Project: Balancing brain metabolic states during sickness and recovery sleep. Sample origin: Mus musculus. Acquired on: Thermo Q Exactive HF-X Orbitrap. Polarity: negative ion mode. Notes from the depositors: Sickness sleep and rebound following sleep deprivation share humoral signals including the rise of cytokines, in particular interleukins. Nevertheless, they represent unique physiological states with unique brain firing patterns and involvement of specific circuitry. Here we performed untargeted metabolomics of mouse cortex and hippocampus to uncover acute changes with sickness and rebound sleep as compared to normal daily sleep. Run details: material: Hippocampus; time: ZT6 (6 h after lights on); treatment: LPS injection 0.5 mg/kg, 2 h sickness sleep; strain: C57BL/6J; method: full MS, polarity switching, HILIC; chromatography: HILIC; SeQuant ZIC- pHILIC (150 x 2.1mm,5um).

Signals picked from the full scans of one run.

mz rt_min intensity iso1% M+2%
166.9935 6.28 1.2e6 4 -
449.0243 6.28 3.4e5 - -
350.1090 6.28 3.1e5 - -
138.0195 6.29 3.7e6 - -
478.1610 6.29 6.6e5 19 -
105.0192 6.29 4.9e5 - -
268.0707 6.29 3.0e5 - -
121.0293 6.31 4.0e6 - -
128.0352 6.31 3.3e6 - -
147.0297 6.31 1.3e6 - -
391.0645 6.31 9.3e5 - -
174.9565 6.31 7.5e5 - -
87.0086 6.31 5.9e5 - -
410.1253 6.31 4.4e5 15 -
389.0488 6.31 4.4e5 14 -
254.0152 6.31 4.0e5 - -
102.0559 6.33 7.2e5 - -
151.0259 6.35 4.0e6 5 -
170.9967 6.35 1.7e6 3 5
96.9773 6.37 5.9e5 - -
93.0345 6.39 3.8e6 - -
94.9899 6.39 3.6e5 - -
84.0090 6.41 1.2e6 4 -
95.9800 6.41 1.0e6 - -
87.0087 6.41 7.5e5 - -
380.9884 6.41 4.4e5 - -
96.9695 6.43 1.8e6 - -
166.9934 6.43 1.1e6 - -
111.0086 6.43 7.8e5 - -
172.9577 6.43 6.0e5 - -
390.1338 6.43 3.9e5 17 -
87.0450 6.44 3.1e6 - -
163.0611 6.46 1.1e6 9 -
152.9957 6.46 1.0e6 - -
173.0089 6.48 1.4e6 - -
78.9590 6.48 5.2e5 - -
255.2328 6.50 1.8e6 - -
148.0437 6.50 1.5e6 5 5
147.0298 6.50 1.3e6 - -
208.9856 6.50 7.1e5 - -
173.0566 6.50 4.2e5 - -
96.9773 6.52 7.0e5 - -
99.0086 6.52 3.9e5 - -
143.1076 6.56 2.9e6 - -
84.0090 6.56 1.1e6 - -
123.0215 6.56 6.3e5 - -
208.9858 6.58 1.4e6 - -
372.9705 6.58 7.7e5 - -
196.0648 6.61 1.2e6 - -
226.0124 6.61 3.5e5 - -
129.0920 6.63 2.3e6 - -
166.9935 6.63 1.1e6 - -
222.0982 6.63 3.6e5 - -
135.0450 6.63 2.9e5 - -
101.0607 6.65 3.8e6 - -
138.0195 6.65 3.3e6 - -
219.1753 6.65 2.8e6 - -
121.0294 6.67 4.1e6 - -
73.0294 6.67 1.8e6 - -
258.0748 6.67 3.8e5 - -
92.9279 6.69 4.9e5 - -
196.0647 6.71 1.8e6 - -
87.0087 6.75 9.2e5 - -
147.0298 6.76 1.6e6 - -
174.9565 6.76 1.2e6 - -
142.9984 6.76 8.7e5 - -
187.0974 6.76 7.4e5 10 -
94.9250 6.76 5.5e5 - -
219.1753 6.78 2.8e6 - -
181.0287 6.78 7.9e5 - -
239.0035 6.78 5.1e5 - -
316.9806 6.78 5.0e5 - -
156.9459 6.78 3.3e5 - -
208.9857 6.80 3.7e6 - -
128.0352 6.80 3.6e6 - -
196.0648 6.80 2.4e6 - -
165.0192 6.80 2.4e6 9 -
228.0093 6.80 2.9e5 - -
203.0825 6.82 2.9e6 11 -
73.0294 6.82 1.7e6 - -
294.9932 6.82 1.0e6 - -
111.0086 6.82 9.1e5 - -
92.9279 6.82 9.0e5 - -
189.0040 6.82 5.9e5 - -
246.0571 6.84 4.4e6 7 36
173.0090 6.84 3.7e6 7 -
208.9345 6.84 3.6e6 - -
210.9828 6.84 1.3e6 - -
87.0087 6.84 1.1e6 - -
330.9186 6.84 7.4e5 24 42
117.0192 6.84 7.1e5 - -
288.9088 6.84 3.0e5 - -
147.0298 6.86 1.9e6 - -
181.0287 6.86 1.3e6 5 6
242.0781 6.86 1.2e6 - -
278.0547 6.86 7.5e5 9 34
312.9081 6.86 7.5e5 25 49
94.9250 6.86 6.4e5 - -
130.9571 6.86 5.3e5 - -
286.9118 6.86 5.3e5 - -
232.9245 6.86 3.9e5 - -
209.9340 6.86 3.5e5 - -
210.9315 6.88 1.6e6 - -
92.9279 6.88 9.3e5 - -
256.0592 6.88 7.7e5 9 42
215.0327 6.88 7.2e5 11 40
258.9208 6.88 6.0e5 - -
189.0403 6.88 3.9e5 - -
128.0352 6.90 3.9e6 - -
228.9933 6.90 3.2e6 - -
226.0123 6.90 7.0e5 - -
99.0086 6.90 6.2e5 - -
178.0542 6.90 4.8e5 - -
89.0243 6.92 1.6e6 - -
134.8945 6.92 1.2e6 - -
84.0090 6.92 1.0e6 6 -
76.9700 6.92 8.5e5 - -
132.8677 6.92 3.6e5 - -
136.8915 6.92 3.3e5 - -
121.0293 6.93 4.3e6 - -
101.0607 6.93 4.0e6 - -
243.0621 6.93 1.3e6 10 -
80.9651 6.95 4.7e5 - -
172.9577 6.99 9.6e5 - -
111.0086 7.03 9.3e5 - -
156.9459 7.03 4.1e5 - -
317.0987 7.05 2.2e6 11 -
174.9565 7.05 1.6e6 - -
173.0089 7.05 9.5e5 - -
85.0294 7.05 8.7e5 - -
167.0575 7.05 7.4e5 - -
252.0658 7.05 6.7e5 7 10
158.0457 7.05 4.6e5 14 -
122.0853 7.07 4.1e6 - -
166.9935 7.07 1.0e6 - -
116.0715 7.09 4.1e6 - -
101.0606 7.10 4.1e6 - -
83.0250 7.10 5.2e5 - -
147.0297 7.12 2.2e6 - -
172.9577 7.12 1.3e6 - -
76.9700 7.12 9.6e5 - -
143.1076 7.14 3.2e6 - -
174.9564 7.14 1.7e6 - -
377.1419 7.14 3.1e5 - -
111.0086 7.16 1.1e6 - -
123.9019 7.16 3.7e5 - -
156.9459 7.18 4.3e5 - -
333.0954 7.18 3.3e5 - -
151.0610 7.22 1.0e6 4 -
152.9956 7.22 4.9e5 - -
121.0293 7.24 4.1e6 - -
287.0519 7.24 9.3e5 9 -
111.0198 7.24 6.6e5 - -
128.0352 7.26 4.1e6 - -
93.0345 7.26 3.7e6 - -
166.9935 7.26 1.1e6 - -
85.0294 7.26 9.2e5 - -
316.9805 7.27 3.2e5 - -
156.9459 7.29 5.2e5 - -
94.9900 7.31 4.1e5 - -
121.0293 7.33 4.1e6 - -
87.0450 7.33 3.2e6 - -
147.0297 7.33 2.9e6 - -
139.9844 7.33 1.4e6 - -
84.0090 7.33 1.1e6 - -
96.9773 7.33 7.0e5 - -
111.0086 7.35 1.2e6 - -
120.0697 7.37 3.4e6 - -
143.1075 7.37 3.2e6 - -
114.0559 7.37 2.8e6 5 -
165.0404 7.39 1.6e6 - -
128.0352 7.41 4.0e6 - -
147.0297 7.41 2.9e6 - -
211.0011 7.42 2.5e6 6 -
84.0090 7.42 1.1e6 - -
168.0776 7.42 2.9e5 - -
87.0450 7.44 3.2e6 - -
87.0087 7.44 2.1e6 - -
166.9935 7.44 1.2e6 - -
336.8982 7.44 4.5e5 - -
85.0294 7.46 9.7e5 - -
172.9577 7.48 1.4e6 - -
95.9801 7.48 1.0e6 - -
219.1752 7.50 3.3e6 - -
84.0090 7.52 1.2e6 5 -
78.9590 7.52 5.4e5 - -
111.0086 7.54 1.3e6 - -
197.0219 7.54 9.9e5 - -
167.0209 7.56 2.5e6 5 -
85.0294 7.58 9.4e5 - -
185.0123 7.58 7.1e5 - -
96.9695 7.59 2.0e6 - -
95.9801 7.59 9.4e5 - -
101.0607 7.61 4.3e6 - -
128.0352 7.61 4.2e6 - -
282.0842 7.61 2.2e6 8 -
101.0243 7.61 1.2e6 - -
112.9855 7.61 6.4e5 - -
107.0362 7.61 3.1e5 - -
147.0297 7.63 4.3e6 - -
157.1232 7.63 4.3e6 - -
87.0087 7.63 2.7e6 - -
129.0919 7.63 2.5e6 - -
165.0404 7.63 1.2e6 - -
361.0069 7.63 3.0e5 - -
143.1076 7.65 3.2e6 - -
95.9800 7.65 1.0e6 - -
180.0664 7.67 4.2e6 - -
222.0981 7.69 2.1e6 8 -
166.9935 7.69 1.1e6 - -
160.0977 7.69 3.2e5 - -
101.0243 7.71 1.5e6 5 -
76.9699 7.71 8.6e5 - -
226.9962 7.71 6.7e5 - -
232.9245 7.71 5.7e5 - -
107.0362 7.71 4.9e5 - -
194.9056 7.71 4.6e5 - -
96.9695 7.73 1.8e6 - -
246.0463 7.73 1.1e6 22 -
116.9284 7.73 8.2e5 - -
78.9590 7.73 5.6e5 - -
254.0152 7.73 5.2e5 - -
343.1782 7.73 4.3e5 - -
341.1714 7.73 3.4e5 14 -
121.0293 7.74 4.1e6 - -
159.0773 7.74 1.0e6 - -
142.9984 7.74 9.3e5 8 -
189.0903 7.74 7.3e5 - -
351.1987 7.74 7.2e5 8 -
393.1610 7.74 5.7e5 16 40
391.1543 7.74 5.4e5 16 36
87.0450 7.76 3.2e6 - -
73.0294 7.76 2.0e6 - -
401.1813 7.76 1.0e6 10 20
212.0756 7.78 3.8e5 - -
165.0404 7.80 1.3e6 - -
173.0089 7.80 1.0e6 - -
85.0294 7.80 9.2e5 - -
99.0086 7.80 6.9e5 - -
94.9901 7.80 3.6e5 - -
335.0982 7.80 3.6e5 - -
129.0920 7.82 2.5e6 - -
78.9590 7.82 5.8e5 - -
195.0508 7.88 2.0e6 6 -
95.9801 7.88 9.6e5 - -
128.0352 7.90 4.4e6 - -
174.9565 7.90 2.8e6 - -
111.0086 7.90 1.8e6 - -
166.9935 7.90 1.2e6 - -
172.9578 7.90 1.1e6 - -
76.9700 7.90 8.3e5 - -
156.9459 7.90 7.8e5 - -
84.0090 7.91 1.3e6 4 -
157.0366 7.91 8.0e5 - -
142.9984 7.91 7.6e5 - -
145.0141 7.91 7.1e5 - -
173.0090 7.95 9.7e5 - -
94.9901 7.97 5.3e5 - -
181.0716 7.99 3.1e6 6 -
121.0294 8.01 4.2e6 - -
165.0404 8.01 1.9e6 - -
84.0090 8.01 1.2e6 - -
173.0930 8.01 9.4e5 8 -
94.9907 8.01 5.1e5 - -
78.9590 8.03 4.8e5 - -
83.0138 8.07 3.3e5 - -
105.9358 8.07 3.0e5 - -
519.1864 8.08 3.6e5 22 -
170.0458 8.08 3.6e5 - -
617.2049 8.08 3.3e5 27 -
165.0404 8.10 2.4e6 5 -
383.0465 8.10 1.1e6 15 -
190.0356 8.10 7.3e5 - -
500.1257 8.10 5.5e5 15 -
320.0919 8.10 3.3e5 - -
96.9695 8.12 1.7e6 - -
85.0294 8.12 1.1e6 - -
290.0880 8.12 9.9e5 12 -
401.0570 8.12 8.1e5 18 -
111.0086 8.14 2.0e6 - -
333.0496 8.14 3.1e5 - -
78.9590 8.16 5.2e5 - -
115.0035 8.16 4.6e5 - -
138.0195 8.20 3.7e6 - -
209.0301 8.20 2.2e6 6 -
111.0086 8.20 2.0e6 - -
171.1389 8.20 1.6e6 - -
156.9459 8.20 1.1e6 - -
84.0090 8.22 1.4e6 - -
145.0141 8.22 6.5e5 - -
175.0052 8.22 2.9e5 - -
143.1076 8.23 3.3e6 - -
87.0450 8.25 3.2e6 - -
112.9879 8.25 7.2e5 - -
356.9757 8.25 5.8e5 - -
174.9567 8.27 3.7e6 - -
99.0087 8.27 8.1e5 - -
175.0417 8.27 7.9e5 - -
94.9902 8.27 4.7e5 - -
385.0622 8.29 4.2e6 13 -
93.0345 8.29 3.9e6 - -
143.1076 8.29 3.4e6 - -
156.9459 8.29 1.3e6 - -
89.0243 8.29 1.2e6 - -
386.1126 8.29 7.3e5 14 -
80.9746 8.29 5.1e5 - -
118.0508 8.31 2.0e6 - -
350.0489 8.31 1.5e6 - -
175.0426 8.31 1.2e6 - -
348.9328 8.31 9.4e5 - -
85.0294 8.31 8.5e5 - -
365.0358 8.31 7.6e5 14 -
372.0309 8.31 6.1e5 - -
234.9233 8.31 6.1e5 - -
174.8987 8.31 5.8e5 - -
172.9007 8.31 5.8e5 - -
350.9886 8.31 3.2e5 - -
86.0009 8.31 3.1e5 - -
217.0034 8.31 3.1e5 - -
288.1200 8.31 2.9e5 - -
101.0607 8.33 4.4e6 - -
175.0058 8.33 2.7e6 7 -
373.0386 8.33 2.3e6 25 38
253.0020 8.33 1.4e6 8 -
175.0303 8.33 1.1e6 - -
175.0177 8.33 8.6e5 - -
393.0481 8.33 8.0e5 13 -
437.0197 8.33 4.5e5 - -
175.0667 8.33 4.1e5 - -
389.0126 8.33 3.7e5 - -
263.0705 8.33 3.5e5 - -
93.0345 8.35 3.9e6 - -
421.0795 8.35 8.7e5 17 -
423.0950 8.35 7.3e5 17 -
113.0243 8.35 5.1e5 - -
234.9914 8.35 4.4e5 - -
257.0067 8.35 3.9e5 - -
127.0035 8.35 3.4e5 - -
201.0211 8.35 3.1e5 - -
358.0462 8.37 2.7e6 13 48
123.0613 8.37 1.3e6 - -
83.0138 8.37 3.0e5 - -
126.0030 8.38 1.7e6 - -
335.0952 8.38 1.4e6 11 -
95.9801 8.38 9.6e5 - -
322.0211 8.38 9.3e5 - -
278.9983 8.38 5.2e5 - -
321.0133 8.38 4.7e5 - -
106.0409 8.38 4.1e5 - -
175.7010 8.38 3.9e5 - -
174.3520 8.38 3.9e5 - -
118.0508 8.40 4.0e6 6 -
271.0039 8.40 2.3e6 - -
73.0294 8.40 1.9e6 - -
79.9573 8.40 1.6e6 - -
88.0120 8.40 4.2e5 - -
299.0315 8.40 3.0e5 - -
121.0294 8.42 4.4e6 - -
138.0195 8.42 3.8e6 9 -
143.1076 8.42 3.3e6 - -
299.0535 8.42 2.3e6 10 -
175.0282 8.42 1.9e6 - -
149.0230 8.42 8.8e5 - -
124.0178 8.42 8.0e5 - -
301.0426 8.42 5.1e5 - -
175.0328 8.42 4.4e5 - -
175.0149 8.42 3.1e5 - -
199.0376 8.42 3.0e5 - -
219.1753 8.44 3.8e6 - -
123.9957 8.44 1.7e6 - -
76.9700 8.44 7.5e5 - -
85.0294 8.44 7.2e5 - -
302.0351 8.44 3.0e5 - -
171.0063 8.46 1.7e6 - -
403.5554 8.46 3.9e5 - -
121.0294 8.48 4.3e6 - -
124.0180 8.48 3.4e6 - -
135.0450 8.48 3.1e5 - -
111.9471 8.51 1.4e6 - -
78.9590 8.51 1.3e6 8 -
624.0663 8.51 1.1e6 16 -
95.9801 8.51 9.0e5 - -
749.0814 8.51 8.5e5 24 26
106.9807 8.51 6.2e5 - -
81.9530 8.51 4.2e5 - -
499.0513 8.53 2.6e6 11 18
151.0399 8.53 7.1e5 - -
874.0967 8.53 7.0e5 - -
129.0556 8.53 5.0e5 - -
250.0212 8.53 4.1e5 - -
166.0510 8.53 3.1e5 - -
93.0345 8.55 4.0e6 - -
125.0042 8.55 2.1e6 - -
115.0399 8.55 1.0e6 - -
129.0919 8.57 3.0e6 - -
96.9695 8.57 1.7e6 - -
124.4102 8.57 4.9e5 - -
80.9651 8.57 4.4e5 - -
302.1008 8.57 3.2e5 - -
78.9590 8.59 2.4e6 - -
